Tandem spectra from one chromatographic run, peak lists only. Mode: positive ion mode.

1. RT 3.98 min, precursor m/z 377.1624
 ProductMz    rel_int
=====================
   160.991          3
   179.001          4
   197.012          8
   215.024         11
   258.102        100
   259.105          5
   295.085          6
   313.096          4

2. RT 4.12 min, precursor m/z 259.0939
 ProductMz    rel_int
=====================
   259.094        100

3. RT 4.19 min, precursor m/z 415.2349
 ProductMz    rel_int
=====================
    97.102          8
   107.086          3
   109.102          4
   125.096         23
   149.060          4
   171.103          6
   175.120          5
   189.115          8
   227.127         14
   228.107          5
   230.118          8
   261.108         11
   341.211          5
   359.220          5
   397.219          6
   398.234          4
   399.249          4
   415.233        100

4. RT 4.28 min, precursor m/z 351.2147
 ProductMz    rel_int
=====================
   117.076          6
   123.116          6
   135.121          5
   147.116          6
   178.999          6
   194.153          5
   208.107          5
   255.097          6
   306.146          6
   310.114          6
   333.221          7
   337.013          7
   340.206          6
   341.685          5
   349.094          6
   349.202         14
   349.702          5
   351.216        100

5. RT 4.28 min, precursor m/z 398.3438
 ProductMz    rel_int
=====================
   111.046          1
   149.058          3
   159.114          1
   196.132          2
   199.113          1
   224.059          1
   233.116          1
   236.246          1
   277.145          2
   293.216          2
   297.680          1
   301.186          1
   303.152          1
   319.223          1
   377.280          2
   379.260          1
   396.195          1
   398.343        100

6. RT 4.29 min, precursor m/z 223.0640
 ProductMz    rel_int
=====================
    99.079         17
   105.046         20
   107.084         19
   109.043         17
   120.046         17
   126.051         17
   139.117         22
   155.974         17
   159.048         17
   184.091         24
   193.096         18
   201.099         22
   207.035         73
   207.137         34
   209.008         48
   210.986         19
   221.161         30
   223.062        100

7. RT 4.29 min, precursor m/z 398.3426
 ProductMz    rel_int
=====================
   114.061          3
   123.115          2
   163.074          4
   167.112          3
   180.100          2
   192.133          3
   198.127          2
   224.269          3
   261.108          2
   275.163          3
   276.086          2
   277.184          2
   281.173          2
   283.079          3
   300.990          2
   364.213          2
   385.179          2
   398.343        100

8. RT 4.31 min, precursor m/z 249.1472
 ProductMz    rel_int
=====================
   124.086          5
   125.096          6
   128.064          5
   135.098          5
   137.094          6
   139.117          6
   143.111          7
   163.110          4
   167.064          6
   171.118          5
   177.080          5
   178.023          6
   185.081          5
   187.923          5
   197.050          5
   213.079          5
   229.821          5
   249.146        100

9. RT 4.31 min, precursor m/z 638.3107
 ProductMz    rel_int
=====================
    77.044         12
   245.149         15
   257.152         12
   313.213         27
   314.215         14
   331.227         47
   332.231         20
   337.108         14
   355.134         12
   365.135         16
   365.164         14
   509.264         39
   550.108         11
   563.284         20
   635.342         12
   635.392         15
   636.369         13
   638.318        100

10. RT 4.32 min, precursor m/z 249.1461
 ProductMz    rel_int
=====================
    81.036          8
   105.034          8
   131.080          7
   153.126          7
   157.100          7
   187.067         10
   196.181          8
   198.020         10
   204.019          5
   212.101          6
   232.199          6
   249.147        100

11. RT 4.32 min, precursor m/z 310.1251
 ProductMz    rel_int
=====================
    81.069          7
    82.989          7
   100.021         62
   116.016         49
   117.025          5
   118.033         34
   166.955        100
   184.969         18
   187.114          5
   197.998          7
   223.019         15
   254.063         20
   273.185          5
   279.079          6
   293.214         15
   294.211          5
   308.203          5
   310.123         30

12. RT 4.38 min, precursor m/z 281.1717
 ProductMz    rel_int
=====================
    87.045          8
   105.035         18
   109.101          8
   119.084          9
   123.115          8
   138.100          9
   145.099          9
   148.075          8
   168.049          8
   180.110         10
   205.101          9
   214.042          9
   236.080         10
   241.044         10
   245.161         11
   250.097          9
   271.090         14
   281.170        100

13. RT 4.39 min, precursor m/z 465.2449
 ProductMz    rel_int
=====================
    95.086          9
   107.085          9
   123.122         12
   133.069          9
   154.049          8
   163.065          9
   165.018          7
   207.100          9
   227.127          8
   249.104         19
   279.121          7
   305.137          9
   315.050          8
   351.228          8
   446.171          8
   463.245         21
   463.304         20
   465.246        100

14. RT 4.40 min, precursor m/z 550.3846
 ProductMz    rel_int
=====================
   195.120         10
   197.014          9
   213.110         11
   233.077         20
   234.079         10
   252.113          9
   267.024          9
   335.183         13
   337.105        100
   338.103         36
   339.113         19
   371.085         11
   375.222         10
   547.326         15
   548.252         10
   548.292         14
   548.346         18
   550.389         39

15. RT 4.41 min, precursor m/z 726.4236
 ProductMz    rel_int
=====================
   151.076          8
   185.096          6
   211.126          8
   235.134         10
   237.145          7
   257.140          6
   333.165          6
   344.018          6
   363.197          6
   373.256          6
   478.200          8
   478.274        100
   479.278         36
   480.293          7
   491.926          6
   603.354          6
   613.383          6
   726.425         92

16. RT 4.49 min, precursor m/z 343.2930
 ProductMz    rel_int
=====================
   100.993          3
   105.034         11
   135.044          3
   135.080          5
   163.042          6
   163.075         93
   164.024          3
   165.049          4
   209.059          7
   215.977          4
   227.209          3
   228.102          3
   240.233        100
   240.273          4
   241.234          8
   262.037          3
   341.176          4
   343.298         10

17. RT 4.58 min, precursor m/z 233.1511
 ProductMz    rel_int
=====================
    80.057         14
    81.072         16
   105.032         45
   137.027         14
   141.069         16
   152.029         17
   170.017         11
   184.929         18
   191.035         13
   195.141         12
   197.015         25
   197.060         12
   213.006         12
   213.128         13
   215.023         28
   217.107         15
   220.046         18
   233.148        100

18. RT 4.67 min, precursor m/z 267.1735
 ProductMz    rel_int
=====================
    82.987         19
    87.047          8
    95.090         11
   143.108         16
   155.046        100
   162.061          8
   165.078         14
   175.090          8
   195.115          8
   199.075          9
   205.070          9
   211.107         17
   211.154          8
   213.070         12
   237.122         11
   249.148         15
   249.189         11
   254.161          9

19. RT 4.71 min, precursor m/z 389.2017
 ProductMz    rel_int
=====================
   131.085          8
   149.058          7
   154.002         16
   182.033         11
   191.037          9
   210.063         10
   219.074         18
   237.069         18
   238.097         40
   247.100          6
   253.194          6
   266.088          8
   266.129        100
   275.130          7
   288.979          6
   303.111          8
   363.056          8
   373.266          6

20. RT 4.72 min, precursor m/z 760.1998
 ProductMz    rel_int
=====================
   137.026         28
   367.183          5
   505.144         36
   506.134         10
   507.144          5
   508.143          4
   564.160         90
   565.165         18
   566.159         25
   567.165         18
   623.172        100
   624.178         55
   625.170         61
   626.179         17
   627.182          4
   687.178          5
   757.408          5
   760.200         75

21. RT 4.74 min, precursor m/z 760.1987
 ProductMz    rel_int
=====================
   137.026         36
   367.207          6
   505.144         18
   506.144         14
   564.156         48
   565.161         28
   566.155         23
   567.164          7
   623.101          7
   623.172        100
   624.177         36
   625.172         44
   626.173         10
   756.312         14
   757.324         13
   757.424          6
   758.463          7
   760.198         56

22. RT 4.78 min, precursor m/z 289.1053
 ProductMz    rel_int
=====================
    76.029         10
    80.950          8
    85.101          9
   102.856          8
   111.119          7
   121.103          9
   138.986          8
   155.104          9
   187.958          8
   199.078          9
   217.070          8
   219.035          9
   232.120          9
   242.102          8
   259.118         16
   266.137         10
   285.139         10
   289.103        100

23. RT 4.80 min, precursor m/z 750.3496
 ProductMz    rel_int
=====================
   133.064         22
   143.082         24
   165.069         21
   175.111         20
   195.120         44
   196.123         26
   253.160         23
   254.158         24
   313.182         42
   314.177         18
   331.189         17
   433.223         23
   515.221         21
   613.282         62
   635.267         77
   673.307         44
   695.289        100
   750.356         20

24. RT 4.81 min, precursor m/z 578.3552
 ProductMz    rel_int
=====================
   125.099         16
   189.111          9
   227.130         17
   245.145         10
   261.111         54
   337.105        100
   338.109         29
   355.203         11
   356.214         16
   365.135         21
   366.140         16
   373.221         16
   387.244         11
   543.305         22
   544.315         16
   575.296          9
   575.355         12
   576.324         14

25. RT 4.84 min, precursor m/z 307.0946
 ProductMz    rel_int
=====================
    81.069          3
    89.059          3
   105.033          3
   123.119          3
   143.036          3
   163.066          3
   172.953          3
   173.089          3
   193.118          3
   196.017          3
   203.102          3
   205.076          4
   207.080          3
   237.155          5
   283.114          4
   288.233          3
   305.178          7
   307.092        100

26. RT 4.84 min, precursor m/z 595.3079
 ProductMz    rel_int
=====================
   209.082          4
   307.091          6
   308.098          5
   337.108          7
   338.106          4
   348.113          4
   357.269          4
   358.278          4
   366.150          4
   380.187          4
   383.214          4
   407.202          7
   409.217         12
   439.312          4
   589.225          3
   592.416          6
   593.337         13
   595.310        100

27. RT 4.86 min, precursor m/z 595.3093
 ProductMz    rel_int
=====================
   117.091          7
   175.133          4
   209.080         13
   229.087          3
   239.149          3
   270.142          4
   307.095          9
   337.100          3
   349.202          3
   409.226          6
   433.370          3
   435.280          4
   457.338          4
   533.228          4
   576.694          4
   592.365          6
   593.328         18
   595.312        100

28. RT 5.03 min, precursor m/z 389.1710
 ProductMz    rel_int
=====================
   145.102         12
   147.117         16
   161.134         10
   171.118          5
   199.150         11
   211.151          5
   213.164          6
   307.243         12
   309.255         23
   325.253         50
   326.258          8
   335.240          5
   353.248         19
   355.264         27
   371.258        100
   372.261         20
   373.275         21
   389.169         21

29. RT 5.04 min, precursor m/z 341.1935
 ProductMz    rel_int
=====================
   105.033         36
   109.087          5
   123.117          5
   132.960          9
   135.092          7
   163.077        100
   163.109          6
   266.882          5
   269.095          6
   277.222          5
   280.214          6
   289.181          5
   293.166          5
   309.202          6
   322.656          6
   331.170          5
   339.114         46
   341.192         63

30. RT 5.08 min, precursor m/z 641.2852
 ProductMz    rel_int
=====================
   209.161          6
   227.057         10
   227.126         35
   245.072         15
   263.078         25
   324.142          8
   337.097          8
   337.237          9
   338.113          8
   365.127          7
   407.219          6
   453.181         49
   453.249          8
   454.186         10
   455.189         10
   471.192         12
   639.333         19
   641.286        100

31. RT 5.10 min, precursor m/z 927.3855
 ProductMz    rel_int
=====================
   155.080          3
   201.128          2
   305.190          5
   365.212          4
   507.229          4
   567.260          5
   627.276          5
   687.301          3
   747.335          5
   748.328          3
   791.005          2
   807.346          5
   867.363         18
   868.370          9
   869.375          3
   923.009         24
   924.016         10
   927.384        100

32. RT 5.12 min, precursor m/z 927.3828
 ProductMz    rel_int
=====================
   131.081          2
   169.100          3
   183.117          2
   305.188          4
   321.929          2
   365.214          8
   425.231          5
   426.233          2
   507.243          2
   747.317          2
   807.338          6
   808.349          3
   867.366         21
   868.356          5
   869.365          2
   923.013         15
   924.022          9
   927.384        100

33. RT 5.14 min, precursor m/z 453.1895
 ProductMz    rel_int
=====================
   105.031         10
   155.034          9
   161.134         11
   163.150          8
   191.069          9
   210.790         10
   217.070         10
   299.109          8
   335.142          8
   341.128          7
   360.384         10
   363.176         10
   415.299         12
   418.337          8
   451.157         16
   451.232         19
   451.268         15
   453.192        100

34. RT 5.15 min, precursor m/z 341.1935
 ProductMz    rel_int
=====================
    87.009          3
   105.034          7
   106.041          2
   114.057          2
   145.101          3
   161.135          2
   163.075         46
   186.213          2
   217.045          2
   263.233          3
   269.131          4
   285.135          6
   324.148          2
   339.114          9
   339.182          2
   339.221          3
   339.255          2
   341.194        100

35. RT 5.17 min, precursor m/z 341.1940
 ProductMz    rel_int
=====================
    95.084          3
   105.034         15
   131.087          3
   161.057          3
   163.075         44
   225.035          3
   234.077          3
   235.089          3
   251.086          3
   269.127          3
   285.089          3
   285.138          5
   305.210          3
   325.262          3
   339.117          7
   339.163          4
   339.243          4
   341.194        100

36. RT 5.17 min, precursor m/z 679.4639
 ProductMz    rel_int
=====================
    87.043          2
   244.104          2
   282.280          2
   308.868          2
   318.295          2
   335.219          4
   337.104         20
   338.112          3
   341.193          3
   363.125          6
   365.136         46
   366.138          9
   367.141          2
   369.201          2
   381.130          2
   677.337          3
   677.395          4
   679.461        100

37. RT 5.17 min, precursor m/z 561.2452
 ProductMz    rel_int
=====================
   159.126          9
   187.051         13
   233.155         12
   237.020         11
   261.111         21
   264.133          9
   298.164         10
   351.180          9
   385.142         11
   441.204         14
   447.266         17
   491.995         10
   501.234         17
   502.245         14
   543.320         10
   558.307          9
   559.328         13
   561.244        100

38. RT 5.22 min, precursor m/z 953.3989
 ProductMz    rel_int
=====================
    81.081          6
    93.071          9
   169.082          7
   205.123          6
   267.123         11
   438.236          9
   540.339          7
   572.290          7
   593.284         10
   643.287          7
   653.301          9
   758.566          7
   833.347         15
   873.388          7
   893.371          8
   894.391          8
   949.469          9
   953.406        100

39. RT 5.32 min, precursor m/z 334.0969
 ProductMz    rel_int
=====================
   105.033         11
   149.060        100
   150.063         15
   215.023          4
   334.097         26

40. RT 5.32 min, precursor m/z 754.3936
 ProductMz    rel_int
=====================
   149.060         12
   268.265          6
   299.258         50
   300.263         11
   337.105         14
   379.223          3
   422.268          9
   440.277        100
   441.212         27
   441.280         22
   442.214          5
   442.282          3

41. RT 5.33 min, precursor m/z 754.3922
 ProductMz    rel_int
=====================
   149.059         25
   268.265          3
   299.258         48
   300.263         11
   337.107          9
   383.336          4
   422.263          5
   423.272          5
   440.279        100
   441.209         18
   441.281         22
   442.218          4
   442.282          4
   445.233          5

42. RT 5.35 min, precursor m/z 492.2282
 ProductMz    rel_int
=====================
   105.033          8
   149.060         20
   160.991          4
   179.002          4
   197.011          6
   215.022          7
   334.096        100
   335.101         11
   389.091          3
   475.106          9

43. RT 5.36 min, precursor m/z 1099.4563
 ProductMz    rel_int
=====================
   245.135          2
   339.204          2
   357.221          3
   417.242          4
   477.264          3
   679.307          5
   739.326          5
   799.336          3
   859.362          6
   860.377          3
   919.400          5
   920.394          3
   979.407          5
   980.423          5
  1039.428         12
  1040.440          8
  1095.504          2
  1099.456        100

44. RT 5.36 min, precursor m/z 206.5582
 ProductMz    rel_int
=====================
    83.059         12
   105.033        100
   106.034         21
   106.093         12
   148.124         12
   150.981         11
   160.990         18
   165.111         16
   178.973         11
   179.001         31
   181.031         12
   191.132         12
   195.047         68
   197.011         39
   198.018         18
   201.005         11
   202.014         13
   204.055         55

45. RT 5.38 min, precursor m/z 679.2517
 ProductMz    rel_int
=====================
   337.039          4
   337.105         58
   338.104         10
   365.136        100
   366.141         23
   367.136          3
   677.441          6

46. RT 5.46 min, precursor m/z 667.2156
 ProductMz    rel_int
=====================
   233.079          5
   337.105        100
   338.108         27
   339.110          4
   339.250         16
   353.100         10
   355.214          6
   373.226         11
   391.235          3
   665.345          3

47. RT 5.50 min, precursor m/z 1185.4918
 ProductMz    rel_int
=====================
   169.102          3
   207.116          2
   563.305          3
   765.351          5
   766.360          2
   885.379          6
   886.412          2
   945.418          4
  1005.352          2
  1005.427          4
  1006.429          4
  1065.443         10
  1066.472          6
  1125.475         12
  1126.467          7
  1127.467          3
  1181.523          2
  1185.492        100

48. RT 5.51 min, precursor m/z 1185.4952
 ProductMz    rel_int
=====================
   183.117          2
   195.115          3
   273.162          3
   585.283          2
   765.358          2
   825.363          4
   885.399          3
   886.398          2
   945.407          6
  1005.426          5
  1006.435          8
  1007.433          4
  1065.451         10
  1066.460          4
  1067.460          3
  1125.475         16
  1126.486          6
  1185.492        100

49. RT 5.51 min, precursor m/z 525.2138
 ProductMz    rel_int
=====================
    81.076          2
   133.085          2
   149.058          2
   165.089          2
   189.020          3
   253.086          3
   261.111          5
   263.167          3
   295.227          3
   305.096          7
   308.177          2
   351.674          2
   368.187          4
   403.177          6
   409.121          8
   521.292          2
   523.294          4
   525.208        100

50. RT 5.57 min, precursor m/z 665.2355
 ProductMz    rel_int
=====================
   337.105         47
   338.108          8
   351.120        100
   352.124         19
   353.129          3
   663.335          3

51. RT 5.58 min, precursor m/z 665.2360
 ProductMz    rel_int
=====================
   335.121          4
   337.106         73
   338.108         14
   351.120        100
   352.124         24
   353.125          4

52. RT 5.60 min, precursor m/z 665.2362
 ProductMz    rel_int
=====================
   335.122          3
   337.104         79
   338.107         17
   351.120        100
   352.122         20
   663.430          4

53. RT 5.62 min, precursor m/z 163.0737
 ProductMz    rel_int
=====================
   105.032         30
   107.085          3
   119.049         10
   139.980          3
   160.111          3
   163.075        100

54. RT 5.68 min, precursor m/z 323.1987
 ProductMz    rel_int
=====================
   109.004          5
   137.000        100
   138.003          6
   155.011         14
   193.061          6
   211.075         31
   249.119          4
   267.136         25
   323.198         27

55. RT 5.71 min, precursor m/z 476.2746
 ProductMz    rel_int
=====================
   133.101         14
   151.099         14
   169.104         11
   207.140         10
   249.268         11
   313.272         16
   314.278         11
   323.237         11
   337.250         16
   369.140         21
   405.160         22
   433.236         72
   434.240         21
   435.221         14
   457.333         12
   473.322         31
   474.320         14
   476.278        100

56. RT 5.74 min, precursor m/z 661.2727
 ProductMz    rel_int
=====================
    89.057          4
   221.142          5
   235.034          9
   291.102         11
   337.066          5
   337.104         52
   337.242          4
   338.106          5
   345.176         11
   347.160        100
   348.164         18
   349.167          5
   351.122          7
   365.137          9
   470.164          4
   496.333          4
   659.271          5
   659.385          8

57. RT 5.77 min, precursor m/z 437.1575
 ProductMz    rel_int
=====================
    99.042          7
   105.037          8
   111.022          8
   133.103         12
   140.085          8
   163.156          7
   178.984          9
   217.162          7
   251.118         12
   321.243          8
   337.106          9
   344.183          8
   400.310          8
   417.335         10
   420.340          9
   431.740          9
   435.270         25
   437.156        100

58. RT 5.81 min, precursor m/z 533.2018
 ProductMz    rel_int
=====================
   105.033         15
   163.076         14
   362.128        100
   363.132         11
   503.139         18
   504.141          5

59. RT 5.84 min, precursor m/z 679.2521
 ProductMz    rel_int
=====================
   337.105        100
   338.108         23
   365.137         63
   366.140         16
   676.402          4

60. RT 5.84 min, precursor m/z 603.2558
 ProductMz    rel_int
=====================
   121.110          5
   131.080          6
   133.083          5
   166.086          4
   210.125          5
   261.111         85
   262.112          9
   263.131          4
   265.145          5
   299.898          5
   320.790          4
   340.301          4
   365.136        100
   366.143         23
   506.472          4
   596.897         10
   601.291          5
   601.377         12

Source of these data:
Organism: Homo sapiens
Mass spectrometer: maXis
Preparation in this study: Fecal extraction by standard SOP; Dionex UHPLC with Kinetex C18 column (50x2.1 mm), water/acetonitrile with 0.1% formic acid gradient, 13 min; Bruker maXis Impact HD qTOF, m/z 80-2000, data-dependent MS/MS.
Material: feces
Project: Danone fermentation study
Accession: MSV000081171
